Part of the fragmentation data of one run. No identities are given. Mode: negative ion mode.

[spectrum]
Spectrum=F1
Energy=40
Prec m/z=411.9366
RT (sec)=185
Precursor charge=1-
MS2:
59.0141 1000
235.9734 503
302.2833 219
234.9748 148
233.8689 132
129.9066 118
141.9025 117
99.9263 114
104.0304 110

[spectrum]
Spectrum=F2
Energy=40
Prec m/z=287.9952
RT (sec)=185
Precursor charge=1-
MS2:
59.0141 1000
279.6225 113
96.2642 111
114.1725 105
88.1066 92
51.1455 90
51.2292 82
100.1799 81
63.5013 78
100.6671 77
103.9460 75

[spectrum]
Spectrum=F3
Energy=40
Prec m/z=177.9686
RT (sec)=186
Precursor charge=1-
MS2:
59.0140 1000

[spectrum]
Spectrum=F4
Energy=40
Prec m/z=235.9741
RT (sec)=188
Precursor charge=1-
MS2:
59.0140 1000
191.9845 79
235.9744 55

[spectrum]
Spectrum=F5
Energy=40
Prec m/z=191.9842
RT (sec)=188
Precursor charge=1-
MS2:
59.0141 1000
107.9267 51

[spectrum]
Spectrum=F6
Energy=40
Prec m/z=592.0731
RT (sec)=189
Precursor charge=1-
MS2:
127.1357 1000
333.3383 995
121.8868 939
302.2979 892
351.8733 856

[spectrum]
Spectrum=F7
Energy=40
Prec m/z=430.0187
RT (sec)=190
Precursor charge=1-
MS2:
135.0315 1000
267.0753 343
228.9177 257
385.2299 248
295.9537 208
55.0392 183

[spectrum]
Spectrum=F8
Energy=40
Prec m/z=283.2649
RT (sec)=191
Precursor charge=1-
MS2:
283.2650 1000
283.3420 12
283.1657 5

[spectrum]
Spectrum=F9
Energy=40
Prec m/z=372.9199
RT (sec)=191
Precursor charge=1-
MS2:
59.0141 1000
302.2904 347
236.9728 223
160.6752 214
103.2904 202
259.5223 191
91.7427 173

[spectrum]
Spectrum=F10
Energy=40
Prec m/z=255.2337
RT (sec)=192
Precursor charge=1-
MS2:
255.2337 1000
255.1701 12
255.3137 9

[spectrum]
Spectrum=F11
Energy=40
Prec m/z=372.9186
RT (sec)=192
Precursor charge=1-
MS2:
59.0141 1000
174.9342 204
193.9637 173
280.8640 170
214.0040 162
280.9195 155

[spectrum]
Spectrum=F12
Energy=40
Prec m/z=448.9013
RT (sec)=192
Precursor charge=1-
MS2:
130.0627 1000
90.2173 875
110.3280 844
230.8603 825
324.5546 783
62.4800 775
93.8246 714
249.9262 686

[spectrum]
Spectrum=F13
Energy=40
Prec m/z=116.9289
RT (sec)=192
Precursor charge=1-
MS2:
116.9289 1000
99.9261 339
100.9263 18

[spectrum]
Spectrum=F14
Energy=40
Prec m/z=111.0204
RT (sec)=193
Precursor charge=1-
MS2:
111.0205 1000
76.6555 237

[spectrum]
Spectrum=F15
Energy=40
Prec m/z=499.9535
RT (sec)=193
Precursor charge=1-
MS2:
208.2001 1000
499.9545 972
404.4297 959
251.9696 910
163.8615 860
62.0049 848

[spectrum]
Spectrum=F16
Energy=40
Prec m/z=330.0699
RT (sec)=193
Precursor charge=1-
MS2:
318.6766 1000
326.5265 989
59.6935 932
181.3373 876
126.3378 872
54.3110 853

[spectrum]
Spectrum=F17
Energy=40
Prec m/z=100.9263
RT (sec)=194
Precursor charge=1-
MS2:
100.9263 1000
73.9847 126

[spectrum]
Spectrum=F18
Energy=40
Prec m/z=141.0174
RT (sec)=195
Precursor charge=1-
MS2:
59.0140 1000
97.0581 154
96.4129 148
66.1119 143
78.5010 137

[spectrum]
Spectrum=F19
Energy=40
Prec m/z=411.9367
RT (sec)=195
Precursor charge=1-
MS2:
59.0141 1000
235.9736 605
234.9764 246
302.3091 246
117.9295 235
144.9613 179
116.9288 166

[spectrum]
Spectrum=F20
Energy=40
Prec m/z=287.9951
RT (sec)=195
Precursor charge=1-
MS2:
59.0140 1000
78.0181 92
81.8006 83
50.8520 83
193.3062 82
102.7393 82
77.9840 77
100.7320 76

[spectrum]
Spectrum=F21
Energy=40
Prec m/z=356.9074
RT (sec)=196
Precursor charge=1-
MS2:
135.9581 1000
59.0140 818
328.9136 796
135.0319 732
329.7909 619
330.3900 594
103.8961 569

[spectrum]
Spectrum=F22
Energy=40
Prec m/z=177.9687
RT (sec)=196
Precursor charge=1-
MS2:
59.0140 1000

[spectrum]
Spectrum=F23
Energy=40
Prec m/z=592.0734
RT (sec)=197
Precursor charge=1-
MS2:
460.5928 1000
529.0605 998
461.4152 887
140.4314 814
420.9022 802
107.4388 799
185.6006 756
101.5060 730

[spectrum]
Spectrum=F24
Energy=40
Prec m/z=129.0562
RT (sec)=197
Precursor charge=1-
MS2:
57.4559 1000

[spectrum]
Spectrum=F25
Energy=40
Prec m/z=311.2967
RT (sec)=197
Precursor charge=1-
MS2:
311.2949 1000
90.2691 254
154.1045 238
105.4088 237

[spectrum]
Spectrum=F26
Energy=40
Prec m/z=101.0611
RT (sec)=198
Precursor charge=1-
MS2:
101.0612 1000
68.0088 48

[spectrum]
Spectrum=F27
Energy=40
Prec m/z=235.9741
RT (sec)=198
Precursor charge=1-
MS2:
59.0140 1000
191.9846 75
235.9741 50

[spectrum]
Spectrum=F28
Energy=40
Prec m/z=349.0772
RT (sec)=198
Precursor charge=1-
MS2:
135.0318 1000
267.0750 610
302.2885 94
235.1095 80
300.8170 76
51.9889 73

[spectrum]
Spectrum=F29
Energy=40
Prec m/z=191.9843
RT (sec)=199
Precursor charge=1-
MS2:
59.0140 1000
107.9263 68

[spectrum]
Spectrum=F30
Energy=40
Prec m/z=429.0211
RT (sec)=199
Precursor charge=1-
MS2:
135.0314 1000
383.0169 507
302.3036 333
339.8990 326
226.7584 306
83.1062 302
73.8955 284
53.0121 280

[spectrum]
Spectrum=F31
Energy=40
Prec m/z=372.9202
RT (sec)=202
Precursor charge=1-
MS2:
59.0139 1000
302.2899 246
236.9738 204
202.9609 200
115.9212 189
65.0695 171
120.9915 152

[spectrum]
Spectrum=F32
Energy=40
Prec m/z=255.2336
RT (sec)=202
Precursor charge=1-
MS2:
255.2337 1000
255.1696 12
255.3144 8

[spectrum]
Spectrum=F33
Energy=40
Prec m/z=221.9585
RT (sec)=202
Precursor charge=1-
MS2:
59.0140 1000
177.9686 479
102.0452 48
193.8265 41

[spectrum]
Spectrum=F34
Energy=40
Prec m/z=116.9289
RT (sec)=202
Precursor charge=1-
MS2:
116.9289 1000
99.9261 332
100.9263 18

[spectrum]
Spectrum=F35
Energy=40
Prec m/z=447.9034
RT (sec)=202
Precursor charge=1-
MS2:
101.1301 1000
242.5239 860
116.2547 820
105.1308 817
93.4696 814
192.9065 792
120.2491 780
102.5764 722
142.4576 674

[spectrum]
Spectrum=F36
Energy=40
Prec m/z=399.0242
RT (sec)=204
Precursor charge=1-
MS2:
357.0110 1000
94.8673 910
392.3225 816
76.0068 789

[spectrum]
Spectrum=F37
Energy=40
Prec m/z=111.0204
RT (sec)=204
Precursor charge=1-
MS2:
111.0204 1000
66.0282 235

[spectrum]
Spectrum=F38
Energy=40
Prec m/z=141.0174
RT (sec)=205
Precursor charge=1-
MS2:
59.0140 1000
70.3859 100

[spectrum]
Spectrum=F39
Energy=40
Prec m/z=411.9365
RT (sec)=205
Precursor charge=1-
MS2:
59.0141 1000
235.9737 535
234.9763 251
150.8497 155
99.9379 137
280.7182 130

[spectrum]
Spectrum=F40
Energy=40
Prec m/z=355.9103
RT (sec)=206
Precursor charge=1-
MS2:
59.0141 1000
135.9577 467
177.9692 448
305.8409 420
297.8336 393
302.2808 385
172.8071 333
149.1188 329

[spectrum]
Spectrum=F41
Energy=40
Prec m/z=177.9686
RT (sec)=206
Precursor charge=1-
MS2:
59.0140 1000

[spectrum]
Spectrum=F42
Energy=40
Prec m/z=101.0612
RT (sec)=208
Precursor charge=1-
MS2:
101.0611 1000
59.9737 46

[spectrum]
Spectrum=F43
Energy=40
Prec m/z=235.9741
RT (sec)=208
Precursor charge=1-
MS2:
59.0140 1000
191.9844 84
235.9740 52

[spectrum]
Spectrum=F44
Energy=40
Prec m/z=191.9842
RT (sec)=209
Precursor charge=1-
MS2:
59.0140 1000
107.9268 57

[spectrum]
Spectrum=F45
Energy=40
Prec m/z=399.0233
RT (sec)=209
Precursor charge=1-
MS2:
399.0228 1000
357.0154 532
160.2600 413
86.2750 410

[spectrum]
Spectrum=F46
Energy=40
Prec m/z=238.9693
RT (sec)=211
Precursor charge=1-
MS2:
59.0140 1000
116.9289 680
194.9066 465
142.9257 173
176.8958 107
220.9023 75
238.9704 65
211.9469 50
195.9073 46
152.9324 40

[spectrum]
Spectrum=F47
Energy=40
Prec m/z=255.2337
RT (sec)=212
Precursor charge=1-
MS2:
255.2337 1000
63.8076 11

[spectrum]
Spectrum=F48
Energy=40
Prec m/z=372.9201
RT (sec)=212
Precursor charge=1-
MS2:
59.0140 1000
174.9333 261
302.2814 243
236.9726 208
129.9055 169
330.9160 166
140.1328 163
93.9561 161
211.2227 157

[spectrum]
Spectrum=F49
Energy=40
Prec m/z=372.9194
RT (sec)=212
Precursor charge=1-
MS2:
59.0141 1000
314.1007 221
236.9719 214
302.2923 209

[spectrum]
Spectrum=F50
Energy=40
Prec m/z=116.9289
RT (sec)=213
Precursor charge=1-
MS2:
116.9289 1000
99.9261 327
100.9263 15

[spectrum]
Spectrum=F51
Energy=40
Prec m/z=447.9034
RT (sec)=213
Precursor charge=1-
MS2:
405.8893 1000
85.8756 863
104.5486 856
61.0464 799
59.6849 751

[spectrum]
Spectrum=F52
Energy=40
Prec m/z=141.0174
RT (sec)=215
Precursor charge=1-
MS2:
59.0141 1000
95.4833 136
136.4888 128
101.1415 118

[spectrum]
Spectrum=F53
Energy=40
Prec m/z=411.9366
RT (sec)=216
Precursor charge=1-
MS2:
59.0141 1000
235.9741 482
233.8672 184
407.4139 146
74.8818 129

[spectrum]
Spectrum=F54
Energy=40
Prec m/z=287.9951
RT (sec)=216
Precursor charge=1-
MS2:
59.0141 1000
114.1733 116
69.0489 106
125.4547 105
230.3698 104
51.6675 95
150.5146 92
103.9391 91
107.4524 88

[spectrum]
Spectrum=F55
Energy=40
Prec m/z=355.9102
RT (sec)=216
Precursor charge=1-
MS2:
302.2916 1000
177.9689 964
59.0139 699
136.8751 517
102.9005 466
168.1505 442
258.9664 406

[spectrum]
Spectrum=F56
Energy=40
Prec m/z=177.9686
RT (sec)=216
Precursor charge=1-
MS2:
59.0140 1000

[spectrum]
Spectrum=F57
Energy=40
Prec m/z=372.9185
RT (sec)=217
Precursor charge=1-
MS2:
59.0140 1000
236.9730 306
269.2528 227
174.9330 221
253.0552 207

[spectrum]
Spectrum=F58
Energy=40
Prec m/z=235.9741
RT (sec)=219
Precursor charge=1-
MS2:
59.0140 1000
191.9845 79
235.9741 44

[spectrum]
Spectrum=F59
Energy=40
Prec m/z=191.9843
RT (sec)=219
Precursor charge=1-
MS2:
59.0140 1000
107.9264 67

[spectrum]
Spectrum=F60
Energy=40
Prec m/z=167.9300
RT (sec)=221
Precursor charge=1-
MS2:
98.4592 1000
66.4537 884

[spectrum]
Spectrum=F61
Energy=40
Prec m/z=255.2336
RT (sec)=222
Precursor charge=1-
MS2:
255.2337 1000
255.1693 12
255.3143 8

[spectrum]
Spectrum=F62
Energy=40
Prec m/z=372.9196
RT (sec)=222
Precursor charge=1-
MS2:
59.0140 1000
193.9620 241
336.7536 203
188.9796 187
81.0719 181
192.7826 179
236.9742 172

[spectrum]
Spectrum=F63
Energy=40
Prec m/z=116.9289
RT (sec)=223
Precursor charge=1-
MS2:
116.9289 1000
99.9261 329
100.9263 16

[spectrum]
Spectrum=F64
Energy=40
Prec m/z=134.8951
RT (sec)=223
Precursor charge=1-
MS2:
134.8950 1000
99.9261 57
109.0828 10

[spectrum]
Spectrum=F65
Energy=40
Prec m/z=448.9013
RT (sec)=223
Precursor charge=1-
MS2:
302.2815 1000
302.3159 835
242.0001 755
225.1969 752
118.8668 733
106.1223 729

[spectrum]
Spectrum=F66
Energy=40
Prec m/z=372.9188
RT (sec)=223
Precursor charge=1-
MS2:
59.0139 1000
236.9720 411
352.0808 277
59.9250 264
356.9876 248
234.0920 237
174.9350 234
171.9748 220

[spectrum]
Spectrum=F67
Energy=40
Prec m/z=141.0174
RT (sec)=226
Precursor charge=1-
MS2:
59.0140 1000
113.9268 100
53.9498 89

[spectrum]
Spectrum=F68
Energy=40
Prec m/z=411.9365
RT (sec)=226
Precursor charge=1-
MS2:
59.0140 1000
235.9743 508
302.2920 129
360.7826 121
185.7933 120
67.9498 117

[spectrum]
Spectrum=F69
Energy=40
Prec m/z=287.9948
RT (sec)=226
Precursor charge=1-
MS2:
59.0141 1000
214.4433 94
74.3199 84
83.6004 81
57.1544 80
68.6897 79
66.5464 73
202.3463 71

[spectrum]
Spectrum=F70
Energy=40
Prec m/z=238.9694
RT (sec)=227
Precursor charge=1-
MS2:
59.0141 1000
116.9289 633
194.9064 500
142.9250 179
176.8960 121
220.9028 71
211.9465 59
195.9072 56
117.9293 51
61.0184 51

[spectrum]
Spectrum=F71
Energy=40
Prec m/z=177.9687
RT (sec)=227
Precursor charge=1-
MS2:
59.0140 1000

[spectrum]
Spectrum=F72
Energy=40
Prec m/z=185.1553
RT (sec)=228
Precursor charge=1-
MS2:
185.1556 1000
76.1072 216

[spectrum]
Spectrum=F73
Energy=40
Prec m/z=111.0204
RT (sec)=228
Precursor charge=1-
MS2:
111.0203 1000
67.0189 322
104.1294 279

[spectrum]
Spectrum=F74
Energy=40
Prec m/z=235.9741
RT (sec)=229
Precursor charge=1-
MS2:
59.0140 1000
191.9846 80
235.9744 49

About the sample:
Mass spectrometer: Thermo Q Exactive HF hybrid Orbitrap
Preparation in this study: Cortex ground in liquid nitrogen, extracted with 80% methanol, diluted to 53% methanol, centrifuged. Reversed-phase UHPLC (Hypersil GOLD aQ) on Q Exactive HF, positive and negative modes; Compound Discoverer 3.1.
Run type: pooled QC
Run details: chromatography: Reversed phase; Thermo Hypersil GOLD aQ (100 x 2.1mm,1.9um); material: Brain cortex
Title: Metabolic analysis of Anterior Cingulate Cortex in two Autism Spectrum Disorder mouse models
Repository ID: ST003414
